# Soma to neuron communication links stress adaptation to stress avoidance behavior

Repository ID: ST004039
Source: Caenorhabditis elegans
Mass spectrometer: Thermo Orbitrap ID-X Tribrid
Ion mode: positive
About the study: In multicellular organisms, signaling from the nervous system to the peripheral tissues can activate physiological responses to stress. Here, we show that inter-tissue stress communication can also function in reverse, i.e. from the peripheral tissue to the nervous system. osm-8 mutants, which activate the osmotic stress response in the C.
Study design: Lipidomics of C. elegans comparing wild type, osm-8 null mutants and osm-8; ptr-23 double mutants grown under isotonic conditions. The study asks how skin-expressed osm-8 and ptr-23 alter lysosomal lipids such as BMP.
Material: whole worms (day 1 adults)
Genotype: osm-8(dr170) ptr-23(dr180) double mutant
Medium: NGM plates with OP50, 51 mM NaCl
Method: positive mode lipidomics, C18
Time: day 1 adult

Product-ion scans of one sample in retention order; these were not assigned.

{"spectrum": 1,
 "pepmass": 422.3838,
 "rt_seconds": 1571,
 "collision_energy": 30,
 "data": {"103.019": 100, "138.217": 96}}

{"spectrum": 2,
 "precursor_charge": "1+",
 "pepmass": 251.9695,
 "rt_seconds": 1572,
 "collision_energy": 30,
 "data": {"50.399": 19, "57.281": 23, "102.128": 100, "119.421": 21, "133.144": 20, "197.530": 21}}

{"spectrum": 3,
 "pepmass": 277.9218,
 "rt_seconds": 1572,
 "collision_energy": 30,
 "data": {"73.897": 22, "107.967": 100, "146.154": 25, "274.282": 27}}

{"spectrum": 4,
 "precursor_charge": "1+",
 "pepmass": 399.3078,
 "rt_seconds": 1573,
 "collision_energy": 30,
 "data": {"120.946": 29, "132.893": 26, "162.152": 30, "399.310": 100}}

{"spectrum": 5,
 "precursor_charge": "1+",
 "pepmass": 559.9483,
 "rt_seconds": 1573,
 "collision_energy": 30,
 "data": {"85.122": 47, "232.015": 46, "363.302": 44, "525.895": 67, "543.905": 100}}

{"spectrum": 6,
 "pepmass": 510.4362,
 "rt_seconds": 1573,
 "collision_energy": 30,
 "data": {"133.085": 100, "292.171": 86, "432.756": 79, "464.958": 89}}

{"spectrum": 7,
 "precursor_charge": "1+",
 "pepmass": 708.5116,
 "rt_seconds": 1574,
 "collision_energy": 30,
 "data": {"293.961": 25, "495.265": 100, "551.329": 88, "607.386": 39}}

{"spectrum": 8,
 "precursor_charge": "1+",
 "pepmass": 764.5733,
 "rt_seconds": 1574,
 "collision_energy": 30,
 "data": {"97.821": 4, "102.127": 100, "129.112": 3, "337.432": 4}}

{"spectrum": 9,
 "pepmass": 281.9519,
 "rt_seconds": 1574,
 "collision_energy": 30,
 "data": {"63.963": 43, "104.992": 100, "134.050": 46, "160.204": 44, "213.177": 45}}

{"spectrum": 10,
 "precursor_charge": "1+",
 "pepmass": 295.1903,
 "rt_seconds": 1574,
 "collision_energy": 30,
 "data": {"54.934": 93, "74.975": 92, "129.972": 94, "210.258": 100}}

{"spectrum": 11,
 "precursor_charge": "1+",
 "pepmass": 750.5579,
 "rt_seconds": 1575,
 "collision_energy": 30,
 "data": {"88.112": 100}}

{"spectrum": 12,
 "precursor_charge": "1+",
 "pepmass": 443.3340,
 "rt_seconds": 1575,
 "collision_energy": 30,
 "data": {"96.807": 12, "114.588": 11, "168.663": 11, "396.187": 13, "443.336": 100}}

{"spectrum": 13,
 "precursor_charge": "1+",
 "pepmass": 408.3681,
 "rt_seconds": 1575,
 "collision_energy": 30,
 "data": {"67.259": 81, "141.031": 96, "142.329": 87, "176.073": 100}}

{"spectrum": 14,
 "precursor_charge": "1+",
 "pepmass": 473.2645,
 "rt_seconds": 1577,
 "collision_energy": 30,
 "data": {"59.060": 100, "65.061": 19, "107.078": 16, "179.063": 15, "212.749": 18, "468.367": 17}}

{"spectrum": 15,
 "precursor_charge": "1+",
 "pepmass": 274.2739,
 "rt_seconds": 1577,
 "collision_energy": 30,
 "data": {"107.967": 23, "129.851": 16, "188.083": 16, "274.273": 100}}

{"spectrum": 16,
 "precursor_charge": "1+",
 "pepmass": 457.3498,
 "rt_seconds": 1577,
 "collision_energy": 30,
 "data": {"59.060": 17, "59.935": 12, "192.074": 13, "353.039": 14, "457.354": 100}}

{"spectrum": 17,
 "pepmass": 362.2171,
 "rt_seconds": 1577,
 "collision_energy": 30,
 "data": {"74.999": 93, "214.078": 100, "340.020": 91}}

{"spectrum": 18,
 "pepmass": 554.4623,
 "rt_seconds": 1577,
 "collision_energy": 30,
 "data": {"108.140": 88, "147.913": 95, "184.903": 100, "244.857": 95}}

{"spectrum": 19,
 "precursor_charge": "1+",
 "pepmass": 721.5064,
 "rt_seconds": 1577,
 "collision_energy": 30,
 "data": {"217.738": 86, "400.233": 75, "558.653": 73, "721.511": 100}}

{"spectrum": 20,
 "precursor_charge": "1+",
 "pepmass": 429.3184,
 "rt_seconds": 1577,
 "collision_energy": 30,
 "data": {"59.060": 45, "102.127": 20, "123.085": 21, "337.001": 19, "429.320": 100}}

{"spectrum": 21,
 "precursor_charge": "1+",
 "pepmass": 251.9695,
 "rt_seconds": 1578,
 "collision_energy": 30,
 "data": {"57.789": 25, "71.111": 26, "102.128": 100, "116.963": 24, "145.673": 26, "147.340": 26, "166.600": 25}}

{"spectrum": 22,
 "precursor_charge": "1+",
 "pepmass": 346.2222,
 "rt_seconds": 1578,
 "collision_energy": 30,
 "data": {"58.612": 70, "68.783": 69, "69.624": 63, "75.134": 69, "81.178": 78, "101.660": 100, "287.990": 75}}

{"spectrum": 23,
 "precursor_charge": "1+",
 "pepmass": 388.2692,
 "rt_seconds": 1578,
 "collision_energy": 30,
 "data": {"54.501": 31, "61.940": 35, "63.401": 31, "69.754": 31, "88.112": 100, "98.471": 30, "119.527": 30, "349.146": 32}}

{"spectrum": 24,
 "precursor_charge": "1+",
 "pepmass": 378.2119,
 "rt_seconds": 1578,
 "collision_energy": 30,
 "data": {"73.030": 95, "73.394": 93, "258.581": 79, "259.653": 91, "270.200": 100, "353.442": 100}}

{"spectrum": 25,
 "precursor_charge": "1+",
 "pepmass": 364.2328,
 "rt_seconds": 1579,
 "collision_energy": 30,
 "data": {"87.244": 30, "90.455": 25, "104.245": 23, "104.992": 100, "157.342": 24, "181.615": 23, "186.380": 30, "313.229": 25}}

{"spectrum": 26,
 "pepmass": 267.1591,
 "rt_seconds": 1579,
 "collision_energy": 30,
 "data": {"65.717": 90, "88.283": 85, "133.628": 93, "236.243": 100}}

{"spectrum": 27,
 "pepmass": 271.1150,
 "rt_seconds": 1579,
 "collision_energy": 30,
 "data": {"104.992": 100, "107.967": 87, "118.123": 24, "140.105": 35, "149.109": 25, "154.009": 23, "154.119": 31}}

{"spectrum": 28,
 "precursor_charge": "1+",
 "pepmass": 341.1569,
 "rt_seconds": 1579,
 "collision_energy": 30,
 "data": {"83.990": 73, "93.908": 86, "108.082": 79, "111.932": 74, "209.078": 100, "217.177": 89}}

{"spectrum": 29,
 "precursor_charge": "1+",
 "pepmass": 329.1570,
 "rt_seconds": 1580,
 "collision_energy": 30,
 "data": {"50.588": 93, "83.999": 89, "85.355": 94, "329.156": 100}}

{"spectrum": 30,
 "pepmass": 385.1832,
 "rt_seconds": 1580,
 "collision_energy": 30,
 "data": {"97.064": 100, "109.064": 69, "308.894": 35}}

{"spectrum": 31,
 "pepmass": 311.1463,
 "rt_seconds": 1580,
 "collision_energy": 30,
 "data": {"196.725": 100, "298.792": 94}}

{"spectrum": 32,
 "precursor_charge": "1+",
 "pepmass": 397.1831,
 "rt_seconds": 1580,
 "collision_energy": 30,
 "data": {"106.325": 100, "163.749": 83, "193.850": 74, "218.434": 78, "329.263": 74}}

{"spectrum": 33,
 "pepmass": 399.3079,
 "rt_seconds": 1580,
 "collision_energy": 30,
 "data": {"55.348": 19, "75.497": 20, "91.526": 22, "93.515": 21, "194.733": 26, "389.233": 20, "399.306": 100}}

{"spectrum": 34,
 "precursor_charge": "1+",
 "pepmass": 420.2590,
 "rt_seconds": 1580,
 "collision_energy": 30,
 "data": {"60.742": 88, "62.973": 100, "66.207": 98}}

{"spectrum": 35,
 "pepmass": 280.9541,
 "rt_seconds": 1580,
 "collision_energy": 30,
 "data": {"50.764": 6, "57.891": 6, "68.662": 6, "104.992": 100, "251.524": 6}}

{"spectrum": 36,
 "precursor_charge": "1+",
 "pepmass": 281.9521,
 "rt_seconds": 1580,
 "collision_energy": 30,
 "data": {"69.849": 7, "92.268": 6, "104.992": 100, "134.576": 6, "269.228": 6}}

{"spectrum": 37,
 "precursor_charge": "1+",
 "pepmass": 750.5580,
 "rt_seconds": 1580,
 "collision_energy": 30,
 "data": {"88.112": 100, "200.006": 26}}

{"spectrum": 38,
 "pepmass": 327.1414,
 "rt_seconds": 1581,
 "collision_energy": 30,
 "data": {"98.104": 90, "121.061": 95, "133.974": 94, "323.362": 100}}

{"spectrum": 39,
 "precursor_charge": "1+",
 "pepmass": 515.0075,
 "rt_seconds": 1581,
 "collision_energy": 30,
 "data": {"104.992": 43, "186.974": 4, "186.995": 100, "268.998": 59, "269.034": 4}}

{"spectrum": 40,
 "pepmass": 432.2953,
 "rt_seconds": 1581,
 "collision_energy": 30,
 "data": {"88.112": 11, "104.992": 88, "186.995": 100, "268.999": 15}}

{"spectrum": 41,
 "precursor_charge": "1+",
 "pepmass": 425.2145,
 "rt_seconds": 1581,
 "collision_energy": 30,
 "data": {"86.077": 92, "106.970": 84, "115.983": 85, "119.112": 84, "136.931": 96, "142.969": 90, "146.948": 93, "168.995": 86, "172.022": 100, "257.111": 100, "280.772": 95, "321.837": 91, "383.379": 92, "423.661": 86}}

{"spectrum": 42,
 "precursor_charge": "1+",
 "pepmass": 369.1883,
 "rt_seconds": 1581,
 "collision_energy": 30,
 "data": {"50.001": 20, "62.030": 20, "84.051": 20, "104.992": 100, "339.061": 23}}

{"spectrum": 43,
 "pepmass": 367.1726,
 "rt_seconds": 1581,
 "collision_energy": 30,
 "data": {"53.063": 30, "72.985": 35, "104.992": 100, "120.966": 49, "120.987": 70, "202.969": 44}}

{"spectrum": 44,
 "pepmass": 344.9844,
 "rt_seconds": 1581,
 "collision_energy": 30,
 "data": {"88.112": 11, "104.992": 100, "143.992": 9, "157.056": 10, "245.220": 10, "245.938": 10, "255.726": 9, "260.709": 9, "262.981": 60, "292.185": 9}}

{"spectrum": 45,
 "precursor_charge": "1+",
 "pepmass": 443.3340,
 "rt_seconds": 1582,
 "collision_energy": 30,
 "data": {"59.060": 27, "133.003": 22, "290.854": 22, "413.953": 25, "443.336": 100}}

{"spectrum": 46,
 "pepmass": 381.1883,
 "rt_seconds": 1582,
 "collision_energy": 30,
 "data": {"89.059": 37, "103.935": 29, "217.046": 35, "381.188": 100}}

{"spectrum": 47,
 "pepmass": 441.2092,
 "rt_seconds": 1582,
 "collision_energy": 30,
 "data": {"81.047": 80, "251.975": 100, "270.088": 73, "387.922": 92, "421.316": 82}}

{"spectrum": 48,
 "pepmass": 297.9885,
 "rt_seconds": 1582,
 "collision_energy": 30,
 "data": {"126.964": 21, "133.983": 100, "152.106": 20}}

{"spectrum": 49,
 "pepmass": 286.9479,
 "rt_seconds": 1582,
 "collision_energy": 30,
 "data": {"62.779": 20, "64.125": 23, "80.100": 21, "91.784": 22, "102.292": 26, "104.992": 100, "146.912": 24}}

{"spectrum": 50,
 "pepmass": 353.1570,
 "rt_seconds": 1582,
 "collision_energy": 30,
 "data": {"85.085": 25, "104.992": 100, "107.967": 34, "115.126": 24, "186.995": 46, "353.155": 40}}

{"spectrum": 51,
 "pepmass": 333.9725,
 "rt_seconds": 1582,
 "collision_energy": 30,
 "data": {"88.111": 39, "104.992": 100, "124.158": 39, "129.874": 38, "152.913": 38, "189.859": 38}}

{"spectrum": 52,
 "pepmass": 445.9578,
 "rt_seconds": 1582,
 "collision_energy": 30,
 "data": {"88.112": 53, "104.992": 100, "137.174": 12, "186.996": 21, "196.105": 11, "199.783": 13, "214.793": 13, "223.869": 13, "281.954": 23}}

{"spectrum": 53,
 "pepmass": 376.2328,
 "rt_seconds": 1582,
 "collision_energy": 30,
 "data": {"88.112": 100, "98.783": 43, "154.620": 52, "175.396": 42, "329.465": 51, "363.244": 43}}

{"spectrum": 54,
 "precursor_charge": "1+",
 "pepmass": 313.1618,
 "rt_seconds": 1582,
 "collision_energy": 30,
 "data": {"62.982": 100, "69.908": 41, "149.019": 47, "156.204": 39, "181.083": 82, "313.163": 89}}

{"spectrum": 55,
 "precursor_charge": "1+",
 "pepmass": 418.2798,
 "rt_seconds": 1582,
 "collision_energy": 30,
 "data": {"59.060": 100, "71.671": 68, "74.097": 80, "78.135": 58, "88.112": 97, "105.299": 58, "110.486": 60, "119.519": 64, "166.567": 61}}

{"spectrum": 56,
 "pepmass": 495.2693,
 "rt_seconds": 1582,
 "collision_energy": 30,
 "data": {"104.992": 35, "194.790": 32, "255.089": 32, "317.373": 36, "348.023": 33, "413.266": 100, "495.270": 45}}

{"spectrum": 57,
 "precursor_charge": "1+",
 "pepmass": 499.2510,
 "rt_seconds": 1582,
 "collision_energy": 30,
 "data": {"128.027": 67, "181.084": 100, "314.920": 85, "473.816": 60}}

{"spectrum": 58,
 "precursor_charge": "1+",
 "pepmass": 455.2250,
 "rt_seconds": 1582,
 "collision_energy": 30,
 "data": {"99.540": 81, "151.120": 82, "327.414": 100, "338.894": 81}}

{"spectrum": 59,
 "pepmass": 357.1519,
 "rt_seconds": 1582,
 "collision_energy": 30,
 "data": {"88.112": 100, "104.992": 67, "185.211": 49, "270.195": 55}}

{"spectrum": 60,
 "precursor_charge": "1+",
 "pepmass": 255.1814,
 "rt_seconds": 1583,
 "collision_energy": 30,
 "data": {"88.083": 18, "104.992": 43, "127.093": 17, "158.937": 16, "170.129": 46, "173.018": 37, "179.988": 18, "195.103": 16, "255.182": 100}}

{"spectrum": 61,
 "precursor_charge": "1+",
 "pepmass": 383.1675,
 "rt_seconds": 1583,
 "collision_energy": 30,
 "data": {"90.706": 80, "107.255": 85, "123.042": 100, "366.808": 85}}

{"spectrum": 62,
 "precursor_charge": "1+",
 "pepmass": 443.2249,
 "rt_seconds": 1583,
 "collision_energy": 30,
 "data": {"59.060": 100, "118.876": 75, "250.296": 77}}

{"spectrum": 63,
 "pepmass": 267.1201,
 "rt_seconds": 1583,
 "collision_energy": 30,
 "data": {"96.104": 26, "177.004": 24, "184.890": 28, "206.079": 23, "209.077": 30, "267.121": 100}}

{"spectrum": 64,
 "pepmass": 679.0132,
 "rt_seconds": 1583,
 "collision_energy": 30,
 "data": {"80.004": 35, "176.133": 38, "186.995": 79, "268.998": 100, "270.806": 35, "387.671": 32, "399.260": 34, "628.954": 34}}

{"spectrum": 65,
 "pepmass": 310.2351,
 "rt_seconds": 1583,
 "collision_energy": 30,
 "data": {"64.140": 76, "75.349": 100, "90.687": 77, "112.684": 78, "224.689": 85}}

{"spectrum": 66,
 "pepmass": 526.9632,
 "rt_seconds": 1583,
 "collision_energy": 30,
 "data": {"89.060": 37, "104.992": 100, "123.013": 21, "133.086": 34, "186.996": 59, "280.955": 75}}

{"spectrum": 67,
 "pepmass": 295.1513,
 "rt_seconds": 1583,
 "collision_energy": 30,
 "data": {"119.902": 53, "128.954": 62, "167.922": 60, "295.151": 100}}

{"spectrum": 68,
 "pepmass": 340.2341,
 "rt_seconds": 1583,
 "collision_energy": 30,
 "data": {"79.240": 10, "82.193": 10, "86.060": 52, "168.525": 10, "171.113": 100, "178.595": 10, "242.536": 11, "330.440": 10, "334.569": 10, "340.233": 96}}

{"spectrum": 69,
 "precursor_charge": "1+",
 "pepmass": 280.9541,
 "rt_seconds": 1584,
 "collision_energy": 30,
 "data": {"104.992": 100, "118.972": 25, "183.203": 8}}

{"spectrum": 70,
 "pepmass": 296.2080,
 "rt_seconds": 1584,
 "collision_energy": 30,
 "data": {"59.082": 7, "65.068": 8, "128.953": 10, "211.155": 28, "296.208": 100}}

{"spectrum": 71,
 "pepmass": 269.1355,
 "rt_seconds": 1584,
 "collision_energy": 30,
 "data": {"104.992": 100, "186.995": 13}}

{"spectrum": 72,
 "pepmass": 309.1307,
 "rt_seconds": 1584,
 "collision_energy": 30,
 "data": {"110.944": 41, "193.083": 51, "209.768": 45, "309.130": 100}}

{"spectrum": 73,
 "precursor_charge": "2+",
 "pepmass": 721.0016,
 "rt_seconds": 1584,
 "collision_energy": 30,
 "data": {"165.455": 7, "184.075": 8, "228.983": 100, "392.990": 31, "605.583": 8, "619.557": 7, "679.056": 8, "850.601": 8, "1321.376": 9}}

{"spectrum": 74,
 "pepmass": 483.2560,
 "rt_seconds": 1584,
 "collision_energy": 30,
 "data": {"58.915": 76, "133.086": 100, "148.035": 74, "249.215": 72}}

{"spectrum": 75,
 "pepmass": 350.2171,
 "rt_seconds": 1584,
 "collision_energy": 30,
 "data": {"104.992": 100, "186.974": 3, "186.995": 93, "268.998": 7}}

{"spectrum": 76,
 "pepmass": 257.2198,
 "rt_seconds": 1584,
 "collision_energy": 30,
 "data": {"59.015": 78, "73.885": 78, "85.895": 77, "175.034": 100}}

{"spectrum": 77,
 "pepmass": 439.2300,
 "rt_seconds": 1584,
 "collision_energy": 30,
 "data": {"59.060": 100, "72.243": 76, "82.399": 78, "143.191": 71, "159.679": 74, "360.096": 85, "393.144": 80}}

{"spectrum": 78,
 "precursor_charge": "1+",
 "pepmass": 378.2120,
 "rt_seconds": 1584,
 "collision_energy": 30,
 "data": {"62.059": 32, "65.048": 29, "118.872": 32, "128.953": 100, "226.933": 32}}

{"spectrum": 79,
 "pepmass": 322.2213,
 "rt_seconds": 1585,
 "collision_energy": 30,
 "data": {"60.641": 96, "72.310": 85, "83.384": 100, "126.585": 88, "203.150": 92, "204.624": 85}}

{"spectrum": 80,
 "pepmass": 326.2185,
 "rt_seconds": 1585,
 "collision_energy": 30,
 "data": {"55.053": 31, "88.112": 41, "107.086": 35, "138.083": 30, "159.137": 37, "326.217": 100}}

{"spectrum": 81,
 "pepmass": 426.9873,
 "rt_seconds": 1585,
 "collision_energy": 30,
 "data": {"50.300": 29, "59.060": 35, "262.982": 100, "303.430": 32, "393.706": 30}}

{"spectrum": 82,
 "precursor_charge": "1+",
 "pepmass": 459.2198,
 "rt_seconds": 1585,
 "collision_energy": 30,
 "data": {"59.060": 79, "81.383": 46, "128.954": 100, "228.723": 45, "268.264": 42}}

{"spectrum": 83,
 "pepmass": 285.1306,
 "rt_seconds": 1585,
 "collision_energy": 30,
 "data": {"79.112": 20, "84.739": 18, "120.966": 42, "120.987": 100}}

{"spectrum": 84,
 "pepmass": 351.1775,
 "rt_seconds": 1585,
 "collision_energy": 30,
 "data": {"104.992": 100, "105.995": 3, "186.995": 85, "268.998": 4, "351.179": 5}}

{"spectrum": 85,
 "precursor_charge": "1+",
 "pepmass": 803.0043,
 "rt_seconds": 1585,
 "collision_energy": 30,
 "data": {"136.079": 46, "184.074": 100, "228.984": 46, "686.944": 34}}

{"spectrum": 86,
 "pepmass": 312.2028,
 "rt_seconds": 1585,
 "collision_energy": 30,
 "data": {"62.982": 100, "63.527": 38, "160.205": 50, "166.223": 40, "179.458": 45, "203.479": 46, "204.341": 47, "312.202": 98}}

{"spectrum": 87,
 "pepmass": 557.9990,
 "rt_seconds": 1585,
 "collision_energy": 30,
 "data": {"71.597": 72, "87.244": 59, "101.083": 67, "101.195": 79, "228.984": 100}}

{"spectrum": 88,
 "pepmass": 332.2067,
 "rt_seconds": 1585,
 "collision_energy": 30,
 "data": {"85.881": 41, "88.112": 100, "159.804": 37, "164.920": 100}}

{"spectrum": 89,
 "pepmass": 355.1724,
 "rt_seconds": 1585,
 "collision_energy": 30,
 "data": {"64.022": 28, "132.987": 37, "152.132": 33, "191.030": 100, "244.051": 32, "355.174": 42}}

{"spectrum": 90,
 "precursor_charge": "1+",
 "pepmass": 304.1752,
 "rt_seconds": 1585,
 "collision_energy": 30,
 "data": {"52.426": 99, "90.758": 87, "110.719": 97, "139.223": 100}}

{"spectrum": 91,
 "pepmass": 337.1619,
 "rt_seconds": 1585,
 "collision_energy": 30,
 "data": {"50.968": 62, "168.834": 55, "179.196": 67, "337.160": 100}}
